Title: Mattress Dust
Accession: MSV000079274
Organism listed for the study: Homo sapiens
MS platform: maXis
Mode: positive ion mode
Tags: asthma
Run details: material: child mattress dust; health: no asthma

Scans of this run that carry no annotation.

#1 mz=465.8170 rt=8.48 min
  144.0762:34
  177.1113:31
  337.1610:70
  377.1935:52
  463.3007:999
  464.3036:492

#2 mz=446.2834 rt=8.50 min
  177.1113:147
  188.1062:94
  377.2215:109
  443.2687:92
  443.3326:146
  443.7711:189
  444.3345:102
  446.2819:999

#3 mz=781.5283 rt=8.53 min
  781.5275:999

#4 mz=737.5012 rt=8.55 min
  133.0894:7
  737.5031:999

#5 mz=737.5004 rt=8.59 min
  649.4493:47
  737.5000:999

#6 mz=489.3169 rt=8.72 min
  429.3166:47
  445.2799:46
  487.3563:999
  489.3186:599

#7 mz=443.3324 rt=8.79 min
  309.2788:145
  323.2923:44
  443.3311:999

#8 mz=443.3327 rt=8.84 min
  99.0420:53
  309.2784:939
  310.2809:263
  323.2909:87
  443.3339:999

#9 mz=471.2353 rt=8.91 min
  134.0929:87
  142.9396:159
  311.2906:78
  391.2755:132
  471.2332:999

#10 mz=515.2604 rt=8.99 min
  142.9406:70
  395.3165:47
  435.3038:31
  515.2604:999

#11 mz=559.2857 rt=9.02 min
  142.9376:40
  195.0619:43
  439.3326:116
  440.3346:53
  479.3312:70
  559.2849:999

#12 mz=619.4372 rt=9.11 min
  619.4374:999
